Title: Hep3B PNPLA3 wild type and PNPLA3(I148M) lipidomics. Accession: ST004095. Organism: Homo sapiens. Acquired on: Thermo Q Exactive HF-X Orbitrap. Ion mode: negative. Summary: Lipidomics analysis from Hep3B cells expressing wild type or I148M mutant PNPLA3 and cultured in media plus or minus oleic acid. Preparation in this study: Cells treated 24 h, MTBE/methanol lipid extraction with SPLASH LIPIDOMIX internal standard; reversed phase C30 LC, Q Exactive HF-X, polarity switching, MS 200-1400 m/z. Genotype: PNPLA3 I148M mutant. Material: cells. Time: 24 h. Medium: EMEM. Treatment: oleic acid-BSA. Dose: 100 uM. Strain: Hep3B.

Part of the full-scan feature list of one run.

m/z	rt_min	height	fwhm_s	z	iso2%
536.8840	20.40	1.0e5	6	-	-
367.9066	20.40	1.0e5	23	-	-
348.9541	20.40	8.9e4	20	-	-
514.8927	20.40	7.5e4	7	-	-
333.9380	20.40	5.0e4	18	-	-
430.9284	20.40	4.5e4	8	-	-
265.9506	20.40	4.3e4	18	-	-
240.9284	20.40	4.3e4	19	-	-
308.9160	20.40	4.0e4	17	-	-
471.4041	20.40	4.0e4	23	-	-
298.9573	20.40	3.9e4	20	-	-
332.9220	20.42	1.4e5	20	-	-
250.1084	20.42	1.2e5	19	-	-
247.8198	20.42	1.1e5	16	-	-
248.9357	20.42	9.1e4	5	-	-
430.0692	20.42	7.8e4	13	-	-
374.9066	20.42	6.2e4	18	-	-
710.6499	20.42	5.9e4	15	-	-
243.9467	20.42	4.7e4	24	-	-
915.7661	20.43	1.4e5	5	1	-
1003.7972	20.43	1.3e5	5	1	-
435.8939	20.43	5.5e4	20	-	-
612.5640	20.43	5.3e4	19	-	-
356.1439	20.43	5.0e4	18	-	-
239.0922	20.45	8.1e4	136	-	-
371.9009	20.45	4.6e4	21	-	-
328.9803	20.45	4.4e4	20	-	-
249.0294	20.46	2.0e5	9	-	-
889.7504	20.46	9.2e4	4	-	-
713.6204	20.46	5.5e4	20	-	-
979.7971	20.48	2.8e5	5	1	27
359.0708	20.48	8.6e4	23	-	-
977.7827	20.48	8.6e4	5	1	-
514.4544	20.48	3.8e4	21	-	-
266.9323	20.49	5.7e4	21	-	-
303.9136	20.49	4.8e4	21	-	-
334.9973	20.51	1.5e5	21	-	-
402.9846	20.51	1.3e5	18	-	-
635.6349	20.51	1.0e5	90	-	-
248.9929	20.51	7.8e4	19	-	-
436.9489	20.51	6.9e4	7	-	-
813.5978	20.51	6.6e4	20	-	-
248.9319	20.51	6.4e4	9	-	-
204.9400	20.51	6.0e4	23	-	-
656.8853	20.51	4.3e4	17	-	-
248.7129	20.51	4.2e4	14	-	-
275.0765	20.51	3.9e4	14	-	-
274.9764	20.52	9.1e4	19	-	-
386.9396	20.52	6.8e4	20	-	-
541.4828	20.52	6.0e4	22	1	-
667.6238	20.52	5.3e4	22	-	-
248.8906	20.54	2.1e5	9	-	-
248.9406	20.54	1.1e5	20	-	-
387.1024	20.54	4.8e4	19	-	-
265.9376	20.54	4.6e4	22	-	-
248.9842	20.55	7.3e4	10	-	-
485.4198	20.55	7.2e4	21	-	-
744.5977	20.55	5.5e4	18	-	-
995.7831	20.55	4.7e4	5	1	66
267.0100	20.57	1.7e5	23	-	-
477.1611	20.57	6.1e4	20	-	-
609.5584	20.57	5.6e4	22	-	-
265.1476	20.57	4.0e4	22	-	-
956.8653	20.57	3.9e4	5	-	-
249.0330	20.58	2.2e5	10	-	-
248.8838	20.58	1.2e5	11	-	-
214.3714	20.58	6.0e4	5	-	-
234.9293	20.58	6.0e4	21	-	-
587.4715	20.58	3.9e4	18	-	-
979.7977	20.60	2.5e5	6	1	-
470.9724	20.60	7.6e4	5	-	-
757.6458	20.60	4.1e4	13	-	-
202.9284	20.62	2.0e5	22	-	-
958.8813	20.62	1.5e5	4	1	-
429.1504	20.62	5.8e4	24	-	-
1011.8713	20.62	5.4e4	24	-	-
248.9361	20.62	5.2e4	6	-	-
702.5875	20.62	5.0e4	22	-	-
919.7541	20.64	6.9e4	6	1	44
1031.8288	20.64	4.5e4	4	-	-
299.0263	20.64	4.4e4	18	-	-
404.9290	20.66	1.0e5	31	-	-
1814.5655	20.67	6.0e4	4	1	68
217.0001	20.67	4.5e4	10	-	-
225.0073	20.74	1.1e5	12	-	-
215.0045	20.75	7.3e4	14	-	-
257.0516	20.75	4.8e4	11	-	-
429.1505	20.80	5.7e4	5	-	-
248.9361	20.81	8.6e4	4	-	-
248.9449	20.83	2.9e5	20	-	-
249.0333	20.83	2.4e5	20	-	-
250.1083	20.83	1.1e5	14	-	-
317.9511	20.83	7.8e4	15	-	-
431.0296	20.83	4.1e4	11	-	-
401.0826	20.83	4.0e4	19	-	-
224.9987	20.83	3.9e4	15	-	-
310.9309	20.84	3.6e5	20	-	-
378.9182	20.84	2.8e5	20	-	-
238.9315	20.84	1.6e5	18	-	-
348.9539	20.84	8.4e4	20	-	-
804.5759	20.84	8.3e4	54	1	-
248.9931	20.84	7.3e4	17	-	-
830.5917	20.84	5.1e4	26	-	-
645.1504	20.84	4.8e4	22	-	-
272.0192	20.84	4.8e4	19	-	-
636.6382	20.84	4.8e4	24	-	-
356.1439	20.84	4.7e4	14	-	-
251.0921	20.84	3.8e4	12	-	-
248.9405	20.86	1.3e5	13	-	-
249.0374	20.86	9.5e4	5	-	-
248.9843	20.86	9.0e4	9	-	-
359.0707	20.86	8.3e4	20	-	-
304.9139	20.86	6.1e4	18	-	-
214.3673	20.87	7.7e4	13	-	-
407.1685	20.87	5.5e4	19	-	-
664.6697	20.87	5.2e4	47	-	-
303.9135	20.87	4.7e4	20	-	-
1007.8289	20.88	2.0e5	4	1	27
357.0112	20.88	5.9e4	21	-	-
497.4394	20.88	3.9e4	21	-	-
981.8126	20.90	8.3e4	10	1	-
943.7968	20.90	6.5e4	4	-	-
231.9851	20.91	4.4e4	22	-	-
267.0099	20.93	1.8e5	20	-	-
917.7809	20.93	6.8e4	5	1	-
1095.9051	20.93	4.9e4	21	-	-
241.9959	20.93	4.7e4	19	-	-
379.1558	20.93	4.3e4	13	-	-
239.1288	20.93	4.0e4	20	-	-
334.9971	20.94	1.8e5	19	-	-
446.9056	20.94	1.6e5	18	-	-
663.6662	20.94	1.0e5	51	-	-
247.8198	20.94	1.0e5	8	-	-
248.7134	20.94	5.0e4	15	-	-
285.0314	20.94	4.3e4	20	-	-
291.0334	20.94	4.1e4	14	-	-
332.9218	20.96	1.4e5	19	-	-
611.5620	20.96	1.3e5	19	-	-
234.9292	20.96	6.5e4	13	-	-
744.5980	20.96	5.3e4	19	-	-
387.1023	20.96	4.7e4	15	-	-
243.1961	20.96	4.0e4	14	-	-
375.0670	20.96	3.8e4	16	-	-
248.9480	20.97	2.2e5	19	-	-
286.0267	20.97	2.0e5	19	-	-
536.8839	20.97	1.9e5	10	-	-
204.9699	20.97	1.7e5	19	-	-
400.9090	20.97	1.7e5	17	-	-
556.5015	20.97	1.1e5	19	1	-
667.6236	20.97	6.9e4	17	-	-
1033.8437	20.97	6.5e4	5	-	-
202.9391	20.97	5.7e4	19	-	-
457.3882	20.97	5.6e4	19	-	-
435.8939	20.97	4.7e4	19	-	-
597.5463	20.97	4.4e4	15	-	-
464.9547	20.97	4.1e4	16	-	-
527.4667	20.99	3.1e5	20	-	-
583.5304	20.99	2.1e5	18	1	-
306.9189	20.99	2.1e5	18	-	-
300.9748	20.99	1.8e5	165	-	-
402.9844	20.99	1.6e5	18	-	-
248.9698	20.99	1.4e5	20	-	-
430.0691	20.99	8.4e4	19	-	-
333.9378	20.99	8.3e4	16	-	-
308.9160	20.99	5.7e4	17	-	-
300.9019	20.99	5.1e4	12	-	-
273.9803	20.99	5.0e4	11	-	-
265.9505	20.99	4.8e4	17	-	-
639.5930	21.00	1.0e5	19	-	-
468.8965	21.00	9.1e4	17	-	-
541.4829	21.00	6.4e4	19	-	-
582.8805	21.00	6.0e4	6	-	-
606.9477	21.00	5.5e4	6	-	-
430.9283	21.00	5.4e4	19	-	-
367.9605	21.00	5.1e4	13	-	-
376.9035	21.00	4.5e4	15	-	-
240.9284	21.00	4.4e4	18	-	-
392.9562	21.00	4.4e4	9	-	-
460.9435	21.00	4.0e4	5	-	-
274.9764	21.02	1.9e5	11	-	-
656.8851	21.02	1.6e5	8	-	-
735.5812	21.02	1.5e5	9	1	36
374.9065	21.02	1.4e5	15	-	-
514.8930	21.02	1.1e5	16	-	-
436.9492	21.02	8.2e4	13	-	-
581.5279	21.02	6.5e4	17	-	-
296.8923	21.02	5.1e4	9	-	-
604.8719	21.02	4.5e4	10	-	-
727.6479	21.02	4.3e4	19	-	-
297.0589	21.02	3.8e4	18	-	-
555.4985	21.03	2.5e5	19	-	-
813.5974	21.03	1.8e5	7	1	-
588.8976	21.03	1.6e5	8	-	-
731.6225	21.03	1.2e5	19	-	-
649.6503	21.03	1.1e5	49	1	-
510.8811	21.03	7.6e4	6	-	-
793.6295	21.03	7.3e4	7	1	-
612.5636	21.03	6.4e4	19	-	-
958.8805	21.03	6.1e4	4	1	-
401.9251	21.03	6.0e4	10	-	-
